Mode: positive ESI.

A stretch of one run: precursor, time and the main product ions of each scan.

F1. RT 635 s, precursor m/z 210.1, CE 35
192.9:100 175.1:6

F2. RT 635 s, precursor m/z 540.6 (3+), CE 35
1065.2:14 936.2:62 737.1:75 736.4:100 680.4:9 665.1:39 548.5:57 527.3:68 523.2:8 522.5:23 512.3:15 509.7:34 507.2:19 491.3:20 472.1:63 454.8:37 450.4:34 411.4:84 396.2:26 380.3:8 349.3:57 283.9:23 195.1:33 161.3:20

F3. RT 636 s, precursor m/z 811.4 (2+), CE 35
1222.7:4 1221.7:7 1166.6:5 1165.5:15 1164.5:11 1066.5:5 1065.6:4 995.4:3 802.2:5 793.7:13 789.1:7 788.4:16 787.7:4 737.5:25 736.7:100 728.0:7 723.6:5 722.7:12 681.1:13 680.2:50 666.1:14

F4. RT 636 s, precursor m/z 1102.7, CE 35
1084.7:53 1083.8:15 1074.5:4 1044.2:42 989.5:5 971.6:8 893.5:12 892.5:9 891.6:6 746.4:5 666.3:100 665.3:85 648.4:32 647.3:21 608.4:6 607.2:9 599.5:6 598.6:4 536.3:5 505.4:5 504.2:4 487.4:6 486.2:21 485.2:22 391.2:4 372.2:3 339.3:9

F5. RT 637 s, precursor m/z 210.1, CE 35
192.9:100 175.0:5

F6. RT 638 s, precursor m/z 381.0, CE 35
363.0:4 313.0:100 312.0:32

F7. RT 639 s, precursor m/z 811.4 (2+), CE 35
1222.6:7 1221.6:5 1166.6:4 1165.6:19 1164.5:14 1066.5:7 1065.5:6 995.5:3 994.4:4 794.0:6 793.3:8 788.9:10 788.2:18 738.0:6 737.4:23 736.7:100 728.0:7 723.4:3 722.7:13 681.0:18 680.2:56 667.0:4 666.1:16 308.3:4

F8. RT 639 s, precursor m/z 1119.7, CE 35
1008.6:43 988.3:100

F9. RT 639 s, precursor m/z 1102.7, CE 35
1084.6:35 1083.7:20 1074.7:4 1044.4:14 1043.4:9 988.5:4 971.5:6 893.3:5 892.4:12 891.5:6 666.4:70 665.3:100 648.3:20 647.3:28 608.3:5 607.3:12 598.4:3 536.1:4 504.3:5 487.3:5 486.2:18 485.3:27 391.3:4 372.4:4 357.1:5 339.1:9

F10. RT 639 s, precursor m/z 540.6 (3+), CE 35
736.4:100 522.3:18 512.1:19 496.9:14 491.2:27 480.2:9 473.0:12 459.6:7 451.0:4 396.4:10 357.3:13 350.0:16 339.2:10 329.0:8 327.3:13 315.8:5 313.2:7 266.0:7 227.4:12

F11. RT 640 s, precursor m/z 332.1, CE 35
314.2:100 170.2:8 152.1:7

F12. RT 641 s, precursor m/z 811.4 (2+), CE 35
1222.6:6 1221.6:7 1165.5:12 1164.6:16 1066.6:5 1065.5:7 994.5:4 801.7:4 794.1:4 793.2:7 788.6:15 787.8:9 737.4:17 736.6:100 728.5:3 727.8:4 723.4:3 722.6:14 681.0:10 680.1:46 666.1:12 308.2:3

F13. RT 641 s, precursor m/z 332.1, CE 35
314.1:100 170.1:8 152.1:7

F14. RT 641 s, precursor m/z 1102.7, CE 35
1084.6:43 1083.6:13 1074.5:4 1044.5:32 1043.5:15 989.5:7 971.5:9 893.3:9 892.3:12 891.4:4 875.5:4 835.5:4 834.7:5 746.4:4 745.5:4 666.2:96 665.3:100 648.2:29 647.3:34 633.5:4 608.4:6 607.2:7 598.4:4 514.3:3 504.1:5 487.3:5 486.3:20 485.3:25 391.4:4 357.3:5 340.3:5 339.2:9

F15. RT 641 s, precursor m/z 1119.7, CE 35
1100.6:100 632.5:35

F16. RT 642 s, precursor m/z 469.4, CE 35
451.0:100 448.9:10 445.2:5 441.0:17 433.9:5 433.1:11 428.3:16 423.0:27 396.3:6 394.2:34 393.2:3 384.2:10 379.1:19 377.0:21 376.3:8 371.0:20 364.1:6 359.4:17 358.1:5 353.9:15 349.1:5 340.1:15 334.2:7 325.3:3 313.2:10 298.1:38 265.1:11 248.2:3 241.0:16 219.2:6 171.8:6 157.0:4

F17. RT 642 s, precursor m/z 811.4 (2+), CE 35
1222.6:9 1221.6:5 1166.7:4 1165.6:17 1164.6:12 1066.5:5 1065.5:6 995.5:4 994.4:4 801.8:5 794.1:7 793.3:9 789.1:4 788.3:22 737.5:19 736.7:100 727.7:5 723.5:4 722.7:17 681.0:14 680.1:52 666.3:15

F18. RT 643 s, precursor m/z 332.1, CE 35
314.1:100 170.2:7 152.1:7

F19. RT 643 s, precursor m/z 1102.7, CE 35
1084.7:36 1084.0:20 1074.6:8 1044.5:24 1043.7:8 989.5:6 971.5:8 893.3:12 892.3:9 891.5:6 666.2:100 665.2:96 648.3:33 647.3:24 633.5:4 632.2:5 608.3:6 607.3:9 599.3:5 537.0:4 504.3:5 487.3:4 486.2:20 485.3:20 357.2:5 340.2:5 339.1:6

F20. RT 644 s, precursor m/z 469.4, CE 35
452.3:15 451.0:100 433.1:10 422.9:17 413.1:7 394.3:7 379.4:3 378.2:12 377.1:19 376.1:8 357.1:26 352.0:5 340.1:32 333.4:5 331.2:12 327.2:3 321.9:10 321.1:5 318.9:4 297.3:3 243.0:4 241.1:17 209.2:7 151.1:9

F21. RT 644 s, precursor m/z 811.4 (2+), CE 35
1223.5:3 1222.5:7 1166.7:7 1165.5:17 1164.5:11 1066.5:5 995.4:4 793.7:9 789.2:4 788.3:23 738.1:3 737.4:31 736.7:100 728.1:7 723.4:6 722.8:7 681.0:13 680.2:39 667.1:4 666.2:12

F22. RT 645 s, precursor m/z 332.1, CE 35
314.2:100 170.1:8 152.2:6

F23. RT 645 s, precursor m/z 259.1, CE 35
130.1:100

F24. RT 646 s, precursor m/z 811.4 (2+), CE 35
1223.7:3 1222.6:9 1221.7:4 1166.5:7 1165.5:21 1164.6:11 1066.5:6 1065.4:5 802.1:6 794.1:8 793.2:6 788.9:8 788.3:18 737.6:34 736.8:100 728.2:4 723.6:4 722.8:18 681.5:4 680.5:51 679.8:12 666.2:14

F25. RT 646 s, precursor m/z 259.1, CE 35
130.1:100

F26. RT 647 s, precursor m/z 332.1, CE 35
314.2:100 170.2:9 152.1:7

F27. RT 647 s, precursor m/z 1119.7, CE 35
1055.8:100 485.4:85

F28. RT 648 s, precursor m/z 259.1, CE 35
130.1:100

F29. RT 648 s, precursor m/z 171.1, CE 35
154.2:5 153.1:51 143.1:4 139.1:5 135.2:5 125.2:4 89.1:100 72.1:12

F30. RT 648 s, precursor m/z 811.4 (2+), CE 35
1222.6:6 1221.6:4 1166.5:7 1165.5:16 1164.5:12 1066.5:6 1065.6:7 995.4:3 794.1:8 793.2:5 788.5:21 737.5:32 736.7:100 727.8:4 723.5:3 722.8:13 681.1:13 680.2:53 666.6:10 665.8:6

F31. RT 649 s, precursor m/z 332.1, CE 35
314.2:100 170.1:8 152.1:7

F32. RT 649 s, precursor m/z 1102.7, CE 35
1084.7:28 1083.6:15 1044.5:17 1043.4:8 989.6:4 988.7:5 971.5:3 970.4:4 893.4:4 892.3:8 891.4:4 834.6:3 745.3:5 666.4:50 665.3:100 648.2:17 647.2:27 632.6:3 608.4:6 607.3:6 598.2:3 514.4:3 504.3:4 486.2:16 485.3:19 339.1:6

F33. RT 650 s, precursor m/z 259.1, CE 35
130.1:100

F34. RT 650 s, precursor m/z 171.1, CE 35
154.1:8 153.1:44 139.2:5 135.2:8 130.2:9 125.2:3 89.2:100 72.1:11

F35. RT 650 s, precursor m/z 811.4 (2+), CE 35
1223.7:4 1222.6:7 1166.6:4 1165.6:17 1164.5:9 1066.5:8 1065.4:6 995.6:4 794.4:3 793.5:9 788.5:27 737.5:28 736.7:100 728.0:6 723.6:4 722.7:15 680.4:66 666.2:18 308.2:3

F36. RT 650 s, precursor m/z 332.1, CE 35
314.2:100 170.1:8 152.1:7

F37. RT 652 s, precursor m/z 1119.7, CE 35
1041.1:59 955.6:100

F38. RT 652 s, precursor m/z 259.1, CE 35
130.2:100

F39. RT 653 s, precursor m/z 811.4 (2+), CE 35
1222.7:5 1221.6:6 1166.5:5 1165.5:14 1164.5:12 1066.5:7 1065.4:6 995.5:3 801.8:4 793.7:8 789.1:6 788.2:16 737.4:22 736.7:100 728.3:4 723.6:4 722.6:10 681.0:11 680.1:44 666.5:8 665.9:6

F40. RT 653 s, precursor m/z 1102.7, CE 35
1084.6:38 1083.6:16 1044.5:22 1043.5:12 989.6:3 971.3:9 970.4:5 893.3:9 892.4:11 891.4:6 875.9:5 834.2:4 817.4:3 746.4:5 666.3:87 665.3:100 648.4:29 647.3:30 608.4:11 607.3:9 599.3:4 536.3:4 514.2:4 505.3:4 504.2:7 487.2:7 486.2:31 485.2:22 391.2:5 357.2:4 339.2:6
